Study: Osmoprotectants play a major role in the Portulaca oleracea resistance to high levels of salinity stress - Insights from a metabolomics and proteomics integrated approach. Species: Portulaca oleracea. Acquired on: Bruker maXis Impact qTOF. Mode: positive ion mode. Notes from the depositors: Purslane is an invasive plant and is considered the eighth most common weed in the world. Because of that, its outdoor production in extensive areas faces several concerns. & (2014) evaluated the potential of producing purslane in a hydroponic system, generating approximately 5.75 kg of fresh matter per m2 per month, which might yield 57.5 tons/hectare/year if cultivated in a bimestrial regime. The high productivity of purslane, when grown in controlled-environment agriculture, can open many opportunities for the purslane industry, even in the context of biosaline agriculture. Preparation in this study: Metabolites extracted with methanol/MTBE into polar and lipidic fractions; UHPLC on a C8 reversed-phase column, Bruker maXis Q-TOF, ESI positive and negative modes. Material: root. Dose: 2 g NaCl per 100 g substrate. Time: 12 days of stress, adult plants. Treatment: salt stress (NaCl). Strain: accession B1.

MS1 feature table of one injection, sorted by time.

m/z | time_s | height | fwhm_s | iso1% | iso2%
359.3 | 208 | 8.4e2 | 8 | - | -
371.3 | 208 | 2.4e3 | 17 | - | -
663.5 | 208 | 9.8e2 | 28 | - | -
860.7 | 208 | 9.6e2 | 7 | - | -
855.6 | 208 | 9.4e2 | 3 | - | -
466.4 | 209 | 1.3e3 | 10 | - | -
482.4 | 209 | 1.1e3 | 16 | - | -
758.9 | 209 | 1.0e3 | 4 | - | -
738.5 | 209 | 1.8e3 | 9 | - | -
409.4 | 209 | 1.3e3 | 8 | - | -
882.7 | 209 | 1.2e3 | 10 | - | -
509.8 | 209 | 9.2e2 | 7 | - | -
444.4 | 210 | 1.6e3 | 7 | - | -
327.1 | 210 | 1.5e3 | 9 | - | -
450.4 | 210 | 9.8e2 | 7 | - | -
1223.0 | 210 | 9.7e2 | 8 | - | -
739.5 | 211 | 1.1e3 | 20 | - | -
810.1 | 211 | 8.8e2 | 4 | - | -
481.4 | 211 | 2.4e3 | 9 | 41 | -
327.2 | 211 | 1.8e3 | 11 | - | -
439.4 | 211 | 1.1e3 | 9 | - | -
651.4 | 212 | 1.5e3 | 8 | 62 | -
631.6 | 212 | 9.5e2 | 7 | - | -
916.5 | 212 | 1.7e3 | 5 | 73 | -
301.1 | 212 | 1.7e3 | 7 | - | -
294.9 | 213 | 2.6e3 | 2 | - | -
307.2 | 213 | 2.0e3 | 5 | - | -
630.5 | 213 | 1.2e3 | 7 | - | -
759.2 | 213 | 1.0e3 | 2 | - | -
778.2 | 213 | 1.0e3 | 30 | - | -
681.5 | 213 | 1.1e3 | 18 | - | -
867.6 | 213 | 8.7e2 | 11 | - | -
761.6 | 214 | 2.5e3 | 12 | - | -
796.5 | 214 | 1.5e3 | 12 | - | -
572.5 | 214 | 1.0e3 | 9 | - | -
848.5 | 214 | 1.8e3 | 8 | 58 | -
635.5 | 214 | 1.2e3 | 9 | - | -
430.9 | 214 | 1.1e3 | 5 | - | -
742.5 | 215 | 1.2e3 | 12 | - | -
549.4 | 215 | 8.7e2 | 4 | - | -
492.8 | 215 | 8.5e2 | 9 | - | -
287.1 | 215 | 9.2e2 | 5 | - | -
324.2 | 216 | 1.1e3 | 5 | - | -
916.5 | 216 | 2.1e3 | 5 | - | -
285.0 | 216 | 1.6e3 | 9 | - | -
286.1 | 216 | 1.0e3 | 2 | - | -
354.3 | 217 | 1.0e3 | 10 | - | -
962.7 | 217 | 1.2e3 | 10 | - | -
983.7 | 217 | 8.3e2 | 2 | - | -
466.8 | 218 | 8.4e2 | 4 | - | -
307.2 | 218 | 2.3e3 | 5 | - | -
430.9 | 218 | 1.0e3 | 6 | - | -
797.4 | 218 | 8.4e2 | 12 | - | -
295.9 | 219 | 1.2e3 | 27 | - | -
378.9 | 219 | 8.6e2 | 9 | - | -
967.6 | 219 | 1.7e3 | 9 | - | -
285.0 | 220 | 1.7e3 | 3 | - | -
806.6 | 220 | 1.2e3 | 16 | - | -
809.6 | 220 | 1.0e3 | 19 | - | -
315.2 | 220 | 8.8e2 | 14 | - | -
700.8 | 220 | 8.4e2 | 4 | - | -
307.2 | 221 | 2.3e3 | 3 | - | -
339.3 | 221 | 1.4e3 | 20 | - | -
759.2 | 221 | 1.0e3 | 24 | - | -
968.6 | 221 | 9.7e2 | 10 | - | -
301.1 | 222 | 2.1e3 | 7 | - | -
793.5 | 222 | 1.5e3 | 9 | - | -
963.7 | 222 | 8.8e2 | 9 | - | -
777.5 | 222 | 2.7e3 | 7 | 51 | -
327.2 | 222 | 1.8e3 | 4 | - | -
307.2 | 223 | 2.2e3 | 1 | - | -
362.9 | 223 | 1.4e3 | 17 | - | -
772.6 | 223 | 1.4e3 | 9 | 69 | -
299.9 | 223 | 1.3e3 | 25 | - | -
587.5 | 223 | 1.1e3 | 24 | - | -
323.1 | 223 | 2.3e3 | 3 | - | -
575.5 | 223 | 1.0e3 | 7 | - | -
597.4 | 223 | 9.7e2 | 5 | - | -
786.6 | 224 | 2.4e3 | 9 | 42 | -
453.8 | 224 | 1.3e3 | 4 | - | -
1522.0 | 224 | 1.3e3 | 6 | - | -
489.8 | 224 | 1.2e3 | 36 | - | -
495.8 | 224 | 8.8e2 | 27 | - | -
471.8 | 225 | 1.8e3 | 4 | - | -
372.9 | 225 | 9.2e2 | 6 | - | -
331.9 | 225 | 9.2e2 | 6 | - | -
836.6 | 225 | 9.1e2 | 4 | - | -
838.6 | 225 | 1.0e3 | 14 | - | -
746.6 | 225 | 9.1e2 | 9 | - | -
286.1 | 226 | 1.4e3 | 6 | - | -
354.3 | 226 | 1.1e3 | 22 | - | -
588.5 | 226 | 8.5e2 | 7 | - | -
327.2 | 226 | 1.5e3 | 2 | - | -
720.2 | 226 | 1.1e3 | 18 | - | -
641.5 | 226 | 8.6e2 | 11 | - | -
297.9 | 227 | 2.0e3 | 19 | - | -
490.9 | 227 | 1.4e3 | 10 | - | -
925.7 | 227 | 9.1e2 | 18 | - | -
758.9 | 227 | 8.8e2 | 7 | - | -
313.9 | 227 | 8.8e2 | 9 | - | -
